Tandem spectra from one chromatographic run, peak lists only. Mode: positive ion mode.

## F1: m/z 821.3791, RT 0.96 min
407.179:92 437.192:100 453.169:6 479.237:10 821.387:64

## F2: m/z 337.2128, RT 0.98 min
59.063:66 119.089:3 133.065:9 159.122:4 187.110:4 216.946:3 279.092:12 337.214:100

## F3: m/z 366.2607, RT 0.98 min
88.078:4 88.113:100 279.095:5 366.263:33

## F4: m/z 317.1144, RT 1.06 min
57.072:2 81.072:2 161.135:2 213.248:2 245.233:2 246.228:6 254.258:5 256.963:7 257.268:2 264.242:9 281.244:7 282.251:57 299.258:4 300.260:34 317.114:100

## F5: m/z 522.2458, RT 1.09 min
105.071:10 119.046:4 265.100:7 265.118:4 385.167:14 449.147:6 505.228:100 522.247:38

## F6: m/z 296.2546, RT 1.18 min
149.023:100 205.086:15 279.160:21 296.257:8

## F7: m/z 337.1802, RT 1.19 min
59.062:100 119.085:4 133.065:15 157.100:3 159.117:8 187.108:10 279.089:8 319.262:7

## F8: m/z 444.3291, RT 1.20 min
59.065:4 89.061:7 119.091:11 121.061:17 133.086:14 165.091:19 185.114:15 199.076:25 209.119:15 227.127:8 233.199:4 277.214:15 299.162:14 315.182:68 347.309:8 385.231:8 398.206:4 399.210:26 399.251:100 427.215:34 427.311:90 427.377:8

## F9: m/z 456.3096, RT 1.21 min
59.062:50 60.067:8 88.112:27 98.094:6 119.084:15 120.089:5 156.138:100 239.154:6 295.191:4 315.243:4 366.314:4 396.257:6 397.194:12 397.208:6 398.252:9 398.314:4 439.278:5 439.326:5

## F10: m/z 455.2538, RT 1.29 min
59.061:31 88.113:2 119.085:14 133.064:5 177.132:2 187.098:1 279.126:3 283.168:2 284.180:2 395.167:1 397.209:4 397.224:2 397.272:1 438.329:1 455.250:100

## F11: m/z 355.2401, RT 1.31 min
59.063:62 88.113:4 119.082:5 149.023:2 187.112:5 188.110:4 221.116:2 234.897:2 234.918:3 243.074:3 299.141:7 338.263:4 355.236:100

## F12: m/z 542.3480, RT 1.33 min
88.111:21 89.058:12 104.102:5 133.086:23 146.980:8 177.112:19 249.113:4 287.251:5 309.171:6 337.273:13 371.229:85 483.245:100 525.169:6 525.398:52 540.682:5

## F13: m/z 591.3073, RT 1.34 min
59.063:3 89.057:2 133.086:1 177.105:2 247.212:1 291.232:1 292.235:3 416.215:1 431.168:1 447.255:1 448.263:1 477.217:1 509.204:2 531.084:2 531.209:1 532.239:4 573.401:2 573.418:1 574.230:7 574.402:18 589.557:2 591.310:100

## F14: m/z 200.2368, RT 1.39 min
54.988:8 98.975:100 140.001:22 158.996:8 159.031:11 200.236:40

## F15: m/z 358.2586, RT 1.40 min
115.036:4 133.064:8 145.100:8 153.056:5 165.053:8 173.134:4 175.108:5 193.120:9 221.117:10 225.148:3 249.188:5 253.143:22 256.963:31 277.175:5 281.212:33 291.232:3 297.993:4 309.206:100 323.257:4 341.092:81 341.273:7 358.260:21

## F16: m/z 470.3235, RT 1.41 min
88.113:7 349.170:3 350.207:4 411.247:100 470.329:75

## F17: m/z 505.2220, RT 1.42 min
59.061:18 88.111:1 144.926:2 242.063:1 364.300:2 375.194:3 385.129:3 391.332:10 393.184:1 487.313:2 488.185:4 488.213:10 488.359:4 505.220:100

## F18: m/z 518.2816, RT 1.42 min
88.075:5 88.112:100 119.084:20 135.083:4 146.979:9 174.124:4 313.285:16 415.215:4 415.235:8 431.194:13 459.254:62

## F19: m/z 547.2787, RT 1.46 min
59.062:7 105.068:2 119.085:7 133.086:3 184.075:5 185.075:2 248.210:3 253.144:1 291.236:3 292.233:2 298.182:2 336.257:3 383.148:1 403.238:1 404.236:6 413.204:3 427.160:3 530.255:2 530.277:2 530.374:22 530.406:4 547.282:100

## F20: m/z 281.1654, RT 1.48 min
121.027:5 122.031:3 123.037:4 149.023:56 150.026:74 151.028:100 205.089:4 206.091:10 207.092:17 281.165:29

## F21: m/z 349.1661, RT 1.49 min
71.061:4 263.107:5 267.165:100 272.994:9 285.182:10 289.162:14 308.193:18 313.164:4 314.930:4 331.944:10

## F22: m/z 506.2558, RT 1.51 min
105.070:11 249.110:10 365.268:90 369.170:9 383.154:6 489.225:100

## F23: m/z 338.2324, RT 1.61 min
59.062:100 60.065:15 60.082:23 87.050:3 88.111:3 111.123:7 279.103:6 280.098:5 321.180:5 321.286:5

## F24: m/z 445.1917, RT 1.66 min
59.063:3 85.030:5 145.048:2 177.070:1 205.031:1 215.142:3 223.053:9 243.180:1 257.030:2 271.203:4 279.111:6 297.122:2 333.065:6 335.172:6 367.283:2 368.296:2 385.280:1 385.355:1 386.295:1 389.129:21 389.156:3 445.191:100

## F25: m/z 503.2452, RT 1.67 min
59.063:16 88.113:6 89.115:2 105.069:2 119.085:8 120.968:4 135.084:3 164.010:4 249.110:4 293.097:2 297.068:2 340.291:12 340.307:2 383.190:3 400.243:2 415.202:1 444.275:5 460.252:22 486.295:5 486.326:2 501.724:2 503.244:100

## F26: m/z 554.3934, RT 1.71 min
184.073:11 478.329:6 496.341:100 554.395:17

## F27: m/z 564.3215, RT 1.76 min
88.111:30 119.084:3 133.062:2 183.038:1 229.001:1 279.120:2 340.286:1 397.192:1 413.195:5 435.173:2 445.207:1 477.211:3 506.259:2 547.232:2 547.269:11 547.308:2 562.490:1 564.320:100

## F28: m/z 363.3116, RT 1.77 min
57.074:5 59.063:4 89.059:20 105.031:6 125.092:6 133.084:19 149.026:13 177.116:7 195.122:100 204.941:6 281.168:30 281.196:12 328.259:10 346.264:13

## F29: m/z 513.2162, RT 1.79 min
250.984:11 457.151:100 496.392:5 513.211:57

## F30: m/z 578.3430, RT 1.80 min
88.112:12 102.129:3 119.085:3 237.166:3 321.219:4 435.174:6 457.201:70 475.217:3 491.223:3 517.155:3 518.253:76 533.291:11 578.339:100

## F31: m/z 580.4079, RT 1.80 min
184.073:9 301.140:11 302.144:12 504.346:5 522.356:100 580.409:16

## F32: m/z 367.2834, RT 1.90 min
81.069:1 88.078:3 88.112:39 89.115:15 135.114:2 265.252:2 279.155:2 280.093:1 322.306:4 349.302:2 367.283:100

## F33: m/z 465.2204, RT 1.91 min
119.085:11 131.088:5 149.051:4 167.059:5 197.069:9 205.098:4 220.125:24 223.148:12 225.072:6 235.148:100 237.161:24 281.107:15 299.116:7 301.139:3 313.132:11 331.145:57 405.212:3 409.114:3 465.225:35

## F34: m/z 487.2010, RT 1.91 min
59.068:1 119.080:2 209.067:1 219.054:13 353.125:8 367.288:1 426.275:1 444.279:6 470.263:3 487.200:100

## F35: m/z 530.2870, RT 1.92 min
120.966:2 164.007:4 245.114:1 358.309:1 367.283:9 379.192:2 389.305:20 441.234:4 474.134:3 487.242:14 512.319:4 528.616:1 530.294:100

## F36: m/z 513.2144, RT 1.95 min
457.153:100 513.214:48

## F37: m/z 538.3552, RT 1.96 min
184.072:19 229.002:8 259.021:12 327.206:7 436.174:9 437.167:24 437.186:14 462.282:6 465.182:11 476.269:11 477.175:11 478.186:7 478.240:9 480.310:19 480.326:8 480.346:58 493.227:6 493.251:10 497.256:6 521.175:8 532.335:14 538.357:100

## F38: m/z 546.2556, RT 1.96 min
136.926:1 136.942:1 161.966:1 179.982:3 192.958:1 235.997:1 321.194:1 321.216:2 339.210:1 444.216:5 457.172:1 457.207:11 487.259:3 487.284:3 488.186:1 500.255:4 501.266:2 503.218:10 518.258:14 546.258:100

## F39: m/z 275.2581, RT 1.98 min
59.058:4 71.086:7 86.097:5 89.064:8 98.980:11 112.988:11 113.951:11 117.087:6 154.978:25 158.016:10 202.054:11 214.946:16 215.035:6 256.963:100

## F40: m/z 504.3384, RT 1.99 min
59.061:1 104.108:1 171.119:1 229.004:1 257.055:1 258.054:1 313.118:2 341.280:1 375.082:1 381.289:1 436.186:2 445.239:2 445.274:17 447.197:1 448.195:7 460.258:1 461.242:3 461.265:1 504.335:100

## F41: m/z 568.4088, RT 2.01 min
184.073:10 492.345:6 510.356:100 568.410:18

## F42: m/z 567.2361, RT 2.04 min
59.062:10 526.228:2 549.311:1 567.241:100

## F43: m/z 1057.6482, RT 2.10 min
489.235:2 531.270:2 532.279:2 548.312:22 549.296:1 569.227:10 1057.660:100

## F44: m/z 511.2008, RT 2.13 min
86.097:4 104.107:21 105.110:5 125.000:5 184.073:100 185.075:25 328.294:6 455.135:21 492.342:6 493.347:56 511.199:69

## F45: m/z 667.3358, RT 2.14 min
137.070:100 607.153:5 607.252:12 650.348:4 667.337:85

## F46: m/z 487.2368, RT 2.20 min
151.052:5 176.991:6 217.098:17 235.109:32 281.071:29 426.246:10 443.254:19 444.256:100 487.233:58

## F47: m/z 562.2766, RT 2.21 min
119.084:4 161.964:4 441.208:73 501.179:4 502.260:100 503.259:10 531.269:7

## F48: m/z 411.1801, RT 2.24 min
133.065:53 135.074:3 295.206:6 304.687:4 308.167:4 310.168:100 327.082:7 328.172:6 351.197:27 351.241:4 370.221:5 411.180:65

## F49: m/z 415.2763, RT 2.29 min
119.086:11 295.194:100 313.208:3 355.220:22 415.282:18

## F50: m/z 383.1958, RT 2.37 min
83.051:2 119.086:10 147.082:2 147.113:1 159.019:1 195.044:1 211.048:2 245.118:1 253.191:2 283.150:1 301.140:38 301.210:7 327.132:2 365.321:2 383.200:100

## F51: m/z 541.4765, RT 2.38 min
89.060:14 133.085:28 134.089:8 177.111:14 178.114:5 221.136:4 239.146:4 283.172:4 284.177:4 327.201:100 328.204:87 524.423:34

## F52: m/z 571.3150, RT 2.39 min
59.062:7 88.112:1 177.112:1 293.107:1 293.207:4 301.138:2 371.228:2 372.238:2 429.980:1 453.169:2 453.188:1 509.202:2 511.114:2 511.160:4 511.298:1 527.161:1 554.352:3 554.381:2 554.434:3 571.318:100

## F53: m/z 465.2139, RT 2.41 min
119.084:3 197.077:6 209.139:4 220.123:30 223.151:10 225.064:10 235.148:90 236.118:3 237.166:18 251.154:5 281.112:7 292.301:6 293.300:24 299.122:5 301.142:8 311.319:17 331.149:100 391.278:4 405.222:3 447.298:11 447.328:3

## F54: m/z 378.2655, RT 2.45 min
83.091:12 88.110:7 95.091:6 100.112:100 149.020:8 176.105:8 217.052:5 256.962:34 257.962:20 297.013:16 299.000:5 315.175:11 337.192:31 361.258:12 361.303:30 378.267:61

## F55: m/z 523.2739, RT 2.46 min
59.063:10 124.995:1 133.098:1 235.149:2 327.198:4 331.148:1 403.210:14 463.168:1 463.309:1 505.342:2 523.271:100

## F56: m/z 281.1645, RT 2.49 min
121.027:3 122.030:5 149.022:60 150.025:77 151.027:100 205.084:6 206.087:8 207.090:21 281.166:35

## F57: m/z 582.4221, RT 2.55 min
184.076:4 219.168:3 337.025:8 393.092:9 520.275:11 522.277:9 524.369:100 525.179:9 526.171:13 526.202:8 547.355:4 582.420:19

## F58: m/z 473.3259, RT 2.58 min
59.063:6 85.029:1 293.230:1 295.192:1 301.130:1 315.221:2 353.261:1 410.310:1 413.263:1 413.284:1 438.323:1 456.348:1 473.323:100

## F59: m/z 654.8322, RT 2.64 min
337.023:5 393.086:5 525.179:17 581.242:58 582.246:13 637.304:100 638.310:40

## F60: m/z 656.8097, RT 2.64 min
525.182:4 526.181:3 527.187:7 581.238:19 582.244:9 583.248:33 637.305:56 638.303:5 639.311:100 640.317:7 654.331:8 656.809:21

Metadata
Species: Mus musculus
Study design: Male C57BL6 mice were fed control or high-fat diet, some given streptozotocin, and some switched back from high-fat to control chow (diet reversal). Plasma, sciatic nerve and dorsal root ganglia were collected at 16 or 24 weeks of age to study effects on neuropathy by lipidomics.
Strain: C57BL/6
Time: 16 weeks of age
Material: sciatic nerve
Treatment: high-fat diet
Study: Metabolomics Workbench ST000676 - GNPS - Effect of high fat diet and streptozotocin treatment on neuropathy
